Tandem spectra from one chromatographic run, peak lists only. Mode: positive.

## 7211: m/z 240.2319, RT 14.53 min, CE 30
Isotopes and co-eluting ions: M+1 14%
+++ [>30%]: m/z 57.034 57.071 58.066 60.045 69.071 71.086 83.086 97.102 109.102 111.118 198.223 240.233
++ [10-30%]: m/z 74.885

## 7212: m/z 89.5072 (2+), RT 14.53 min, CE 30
+++ [>30%]: m/z 72.082
++ [10-30%]: m/z 51.604 53.317 69.828 72.045 95.131 122.189

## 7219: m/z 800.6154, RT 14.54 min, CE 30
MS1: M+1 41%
+++ [>30%]: m/z 184.074
+ [<10%]: m/z 60.082 86.097 125.001 185.078 500.531 553.660

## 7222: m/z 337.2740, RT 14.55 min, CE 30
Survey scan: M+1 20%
+++ [>30%]: m/z 55.055 57.035 67.055 69.071 81.071 83.086 95.086 109.102 123.118
++ [10-30%]: m/z 91.055 97.102 107.086 121.102 337.274
+ [<10%]: m/z 57.071 71.087 79.055 92.100 93.070 115.140 119.087 133.102 135.117 143.011 149.133 245.227 263.238 267.235

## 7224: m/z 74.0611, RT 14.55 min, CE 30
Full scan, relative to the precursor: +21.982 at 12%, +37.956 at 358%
+++ [>30%]: m/z 56.051 74.061
++ [10-30%]: m/z 57.034
+ [<10%]: m/z 57.071 59.628 69.128 71.218

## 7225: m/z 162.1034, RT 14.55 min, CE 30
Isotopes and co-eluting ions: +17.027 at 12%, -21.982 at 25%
+++ [>30%]: m/z 92.106 162.103
++ [10-30%]: m/z 72.961 116.124 139.983

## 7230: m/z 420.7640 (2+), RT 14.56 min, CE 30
+++ [>30%]: m/z 86.097 333.152 335.168 506.361
++ [10-30%]: m/z 93.037 163.016 336.171 502.332 506.431 507.366
+ [<10%]: m/z 64.833 69.216 85.102 129.467 152.124 155.201 156.408 159.638 227.143 261.692 357.213 403.152 447.287 448.289

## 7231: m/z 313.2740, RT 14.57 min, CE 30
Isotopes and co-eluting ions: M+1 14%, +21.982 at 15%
+++ [>30%]: m/z 57.071 71.086 85.102 95.086 313.274
++ [10-30%]: m/z 57.035 67.055 81.071 83.086 109.102 155.069 219.047

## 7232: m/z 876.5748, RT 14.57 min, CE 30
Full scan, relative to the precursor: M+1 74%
+++ [>30%]: m/z 86.097 146.982 603.536 625.519
+ [<10%]: m/z 84.074 138.112 334.930 604.542 626.520 679.991 766.373

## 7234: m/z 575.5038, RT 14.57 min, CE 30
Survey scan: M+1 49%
+++ [>30%]: m/z 57.071 67.055 69.071 71.087 81.071 83.086 85.102 95.086 109.102
++ [10-30%]: m/z 92.106 93.071 97.102 107.086 119.086 121.102 123.118
+ [<10%]: m/z 55.055 79.055 91.055 111.118 133.102 137.134 161.074 261.913 271.188 305.851 473.015

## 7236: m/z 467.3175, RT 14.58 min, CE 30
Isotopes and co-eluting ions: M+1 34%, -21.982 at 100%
+++ [>30%]: m/z 50.061 61.876 192.841 467.317

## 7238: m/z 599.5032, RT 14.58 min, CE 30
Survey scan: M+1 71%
+++ [>30%]: m/z 67.055 81.071 83.086 95.086 109.102 123.117 195.140 497.051 502.390 564.744

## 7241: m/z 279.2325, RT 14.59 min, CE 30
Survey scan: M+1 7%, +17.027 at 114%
+++ [>30%]: m/z 57.071 67.055 81.071 95.086 109.102 123.118 149.024
++ [10-30%]: m/z 52.050 69.071 83.087 93.071 107.087 121.102 135.118 160.184 163.149 165.127 169.123

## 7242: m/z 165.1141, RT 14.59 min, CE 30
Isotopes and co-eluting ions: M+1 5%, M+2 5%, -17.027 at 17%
+++ [>30%]: m/z 107.061 124.088 148.087
++ [10-30%]: m/z 125.083 165.114
+ [<10%]: m/z 69.035 83.061 120.081 123.093 125.072 142.968 149.082

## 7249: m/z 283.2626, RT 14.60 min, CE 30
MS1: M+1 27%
+++ [>30%]: m/z 57.071 62.028 67.055 69.071 70.009 71.086 83.086 95.086 97.102 107.085 109.102 111.117 114.973 121.102 128.122 262.149

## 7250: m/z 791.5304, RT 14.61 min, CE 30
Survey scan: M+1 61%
+++ [>30%]: m/z 184.073 185.077
++ [10-30%]: m/z 186.078 535.286 791.525
+ [<10%]: m/z 86.097 114.099 115.110 139.081 258.173 339.007 572.513 589.093 748.911

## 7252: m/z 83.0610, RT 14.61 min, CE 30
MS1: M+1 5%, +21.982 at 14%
+++ [>30%]: m/z 64.019 67.894 83.061

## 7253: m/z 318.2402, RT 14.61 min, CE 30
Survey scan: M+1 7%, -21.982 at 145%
+++ [>30%]: m/z 318.241
++ [10-30%]: m/z 262.146
+ [<10%]: m/z 51.006 65.976 108.881

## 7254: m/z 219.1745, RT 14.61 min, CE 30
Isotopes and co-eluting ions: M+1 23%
+++ [>30%]: m/z 219.174
++ [10-30%]: m/z 57.071
+ [<10%]: m/z 92.100 177.127 184.104

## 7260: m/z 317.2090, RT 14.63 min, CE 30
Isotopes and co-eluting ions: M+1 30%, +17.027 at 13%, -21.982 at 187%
+++ [>30%]: m/z 317.208
++ [10-30%]: m/z 262.144
+ [<10%]: m/z 100.974 202.999

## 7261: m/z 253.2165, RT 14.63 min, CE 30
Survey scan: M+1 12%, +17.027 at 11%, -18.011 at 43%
+++ [>30%]: m/z 69.071 81.071 95.086 109.102
++ [10-30%]: m/z 56.932 57.071 60.045 67.055 71.087 83.086 92.100 97.102 123.118 133.102 164.942 217.195

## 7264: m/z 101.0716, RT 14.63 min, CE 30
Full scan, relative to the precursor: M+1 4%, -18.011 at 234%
+++ [>30%]: m/z 59.061 60.045
+ [<10%]: m/z 61.040 61.049 101.072

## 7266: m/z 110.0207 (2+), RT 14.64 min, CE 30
+++ [>30%]: m/z 87.005
++ [10-30%]: m/z 96.010 98.513 113.964 131.975
+ [<10%]: m/z 72.938 77.999 86.007 86.506 87.507 88.005 90.948 97.010

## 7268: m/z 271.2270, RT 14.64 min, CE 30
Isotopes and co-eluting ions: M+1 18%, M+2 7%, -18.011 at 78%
+++ [>30%]: m/z 57.071 67.055 69.071 81.071 83.086 95.086 109.102
++ [10-30%]: m/z 71.087 97.102 111.117 121.102 123.117 135.117 137.096 161.133 217.196
+ [<10%]: m/z 73.930 119.086 133.102 165.128 182.915 221.819 244.263 268.794

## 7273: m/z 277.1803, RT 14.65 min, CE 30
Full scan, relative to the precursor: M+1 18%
+++ [>30%]: m/z 235.170 277.181
++ [10-30%]: m/z 57.071
+ [<10%]: m/z 67.055 75.892 81.071 94.993 95.086 132.086 179.107 235.194 236.173 266.027

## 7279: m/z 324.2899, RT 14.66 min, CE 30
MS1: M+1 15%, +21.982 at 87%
+++ [>30%]: m/z 57.071 67.055 81.071 95.086 109.102 121.101 123.118
++ [10-30%]: m/z 62.088 83.086 97.102 115.021 127.114 161.828 282.316

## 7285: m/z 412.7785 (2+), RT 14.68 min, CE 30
+++ [>30%]: m/z 86.097 319.196 337.207 506.362
++ [10-30%]: m/z 301.071 338.210 507.367
+ [<10%]: m/z 58.397 127.922 128.863 137.133 159.009 163.015 195.295 204.449 266.441 447.287

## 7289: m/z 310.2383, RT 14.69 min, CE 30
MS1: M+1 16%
+++ [>30%]: m/z 264.233 292.228
++ [10-30%]: m/z 57.071 166.123 293.231
+ [<10%]: m/z 69.071 73.952 81.071 83.086 97.102 107.086 125.097 135.045 138.128 140.144 243.250 265.237

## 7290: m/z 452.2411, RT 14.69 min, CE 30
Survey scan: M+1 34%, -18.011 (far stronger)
+++ [>30%]: m/z 77.043 91.058 93.037 452.242
++ [10-30%]: m/z 75.027 79.022 81.001 105.073 112.946 116.054 180.963 401.683
+ [<10%]: m/z 59.032 79.044 112.938 117.115

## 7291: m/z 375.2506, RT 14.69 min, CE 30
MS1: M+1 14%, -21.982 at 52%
+++ [>30%]: m/z 375.251
+ [<10%]: m/z 122.993 143.016 365.990

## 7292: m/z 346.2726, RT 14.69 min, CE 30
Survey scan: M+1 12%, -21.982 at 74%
+++ [>30%]: m/z 346.272
+ [<10%]: m/z 60.037 60.296 61.747 79.572 79.863 82.642 203.425 306.614 325.016 328.501

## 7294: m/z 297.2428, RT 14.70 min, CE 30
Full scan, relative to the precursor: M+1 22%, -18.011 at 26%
+++ [>30%]: m/z 57.071 67.055 69.071 81.071 83.086 93.071 95.086 109.102 121.102 135.118 153.128 169.123 169.159 183.138
++ [10-30%]: m/z 55.055 71.086 97.102 107.086 123.117 137.133 141.128 149.133 151.149 233.226 251.237 261.221 279.233
+ [<10%]: m/z 97.066

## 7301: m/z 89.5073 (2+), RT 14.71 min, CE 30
+++ [>30%]: m/z 72.045 72.082
++ [10-30%]: m/z 58.968 66.395 67.247 76.411 163.299

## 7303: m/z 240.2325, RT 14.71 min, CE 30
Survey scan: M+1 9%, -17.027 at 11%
+++ [>30%]: m/z 55.055 57.071 60.045 69.071 83.086 95.086 97.102 111.117 198.222
++ [10-30%]: m/z 81.071 85.102 123.117 125.133 149.133 240.234

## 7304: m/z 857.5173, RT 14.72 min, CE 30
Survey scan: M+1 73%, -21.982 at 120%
+++ [>30%]: m/z 283.020
+ [<10%]: m/z 67.055 71.086 81.071 95.086 103.904 109.102 160.148 184.073 203.053 265.009 575.503 658.115 696.018 727.029

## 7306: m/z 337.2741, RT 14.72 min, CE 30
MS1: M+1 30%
+++ [>30%]: m/z 67.055 69.071 81.071 83.086 95.086 97.102 109.101 337.276
++ [10-30%]: m/z 55.055 57.034 57.071 93.071 107.086 119.086 121.102 123.117 133.102 135.117
+ [<10%]: m/z 71.087 79.055 97.065 105.070 111.117 147.118 149.071 149.127

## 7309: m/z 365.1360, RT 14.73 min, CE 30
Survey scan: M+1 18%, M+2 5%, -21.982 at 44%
+++ [>30%]: m/z 365.140
++ [10-30%]: m/z 203.053 236.092 243.101 319.941
+ [<10%]: m/z 162.973

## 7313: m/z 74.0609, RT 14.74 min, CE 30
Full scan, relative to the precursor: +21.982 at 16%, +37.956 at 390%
+++ [>30%]: m/z 56.050 74.061
++ [10-30%]: m/z 57.034
+ [<10%]: m/z 52.885 61.743

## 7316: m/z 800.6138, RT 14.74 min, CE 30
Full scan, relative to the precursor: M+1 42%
+++ [>30%]: m/z 184.074
+ [<10%]: m/z 86.097 185.077 562.781

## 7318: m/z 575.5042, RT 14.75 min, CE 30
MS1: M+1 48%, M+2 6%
+++ [>30%]: m/z 57.071 67.055 69.071 71.086 81.071 83.086 85.102 95.086 109.101
++ [10-30%]: m/z 55.055 93.071 107.086 123.117
+ [<10%]: m/z 75.899 79.055 91.055 97.102 111.081 119.086 121.101 133.101 135.117 137.133 149.133 217.874 277.925 477.714 479.188

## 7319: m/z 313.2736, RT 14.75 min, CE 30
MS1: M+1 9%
+++ [>30%]: m/z 57.071 69.071 71.086 81.071 85.102 95.086 313.274
++ [10-30%]: m/z 57.034 67.055 81.042 83.086 97.102 103.075 109.102 121.102 192.202 267.234

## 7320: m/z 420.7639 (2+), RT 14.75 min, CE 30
+++ [>30%]: m/z 86.097 335.166 506.361
++ [10-30%]: m/z 163.016 336.169 507.365
+ [<10%]: m/z 75.615 93.037 95.086 112.946 125.000 184.073 203.395 222.412 226.759 260.439 321.143 331.138 333.149 351.159 357.207 402.393 447.286 502.331

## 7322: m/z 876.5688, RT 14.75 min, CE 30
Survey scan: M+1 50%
+++ [>30%]: m/z 86.097 146.982 625.517
++ [10-30%]: m/z 603.535
+ [<10%]: m/z 62.898 336.104 626.519 683.637 870.991

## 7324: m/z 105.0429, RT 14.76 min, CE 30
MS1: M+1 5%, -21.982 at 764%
+++ [>30%]: m/z 64.017
++ [10-30%]: m/z 58.066
+ [<10%]: m/z 57.013 60.082

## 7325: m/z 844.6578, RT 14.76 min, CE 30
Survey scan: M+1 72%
+++ [>30%]: m/z 184.073
+ [<10%]: m/z 66.084 86.097 151.038 337.358 377.428

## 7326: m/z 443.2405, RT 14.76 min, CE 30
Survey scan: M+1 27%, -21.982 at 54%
+++ [>30%]: m/z 176.146 183.100 301.142 324.325 331.116 424.398 425.400 443.240
++ [10-30%]: m/z 92.106 93.037 158.136 189.016 425.229
+ [<10%]: m/z 58.059 165.089 247.804 266.070 287.130 313.104

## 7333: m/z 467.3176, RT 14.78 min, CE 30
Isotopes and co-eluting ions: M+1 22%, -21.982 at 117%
+++ [>30%]: m/z 89.061 467.319
++ [10-30%]: m/z 63.890 84.091 162.081

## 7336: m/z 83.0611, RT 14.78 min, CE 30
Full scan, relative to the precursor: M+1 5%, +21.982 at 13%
+++ [>30%]: m/z 83.061
++ [10-30%]: m/z 51.744 63.922 70.440 77.576

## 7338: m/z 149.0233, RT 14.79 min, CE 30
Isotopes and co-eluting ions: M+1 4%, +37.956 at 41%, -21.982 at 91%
+++ [>30%]: m/z 149.024
+ [<10%]: m/z 109.076 121.029

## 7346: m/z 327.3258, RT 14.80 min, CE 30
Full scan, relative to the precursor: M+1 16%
+++ [>30%]: m/z 57.071 145.122
++ [10-30%]: m/z 74.953 300.683

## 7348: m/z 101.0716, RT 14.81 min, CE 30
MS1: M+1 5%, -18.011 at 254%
+++ [>30%]: m/z 59.061 60.045
+ [<10%]: m/z 61.041 61.049 101.072

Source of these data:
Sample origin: Zea mays
Acquired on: Thermo Q Exactive Orbitrap
Sample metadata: material: Maize kernel; time: 16 days after pollination; method: positive mode; treatment: control temperature (normal day / normal night); chromatography: Reversed phase; ACE Excel 2 C18-PFP (100 x 2.1mm, 2um)
Project: 2014 Biotron Experiment Metabolites
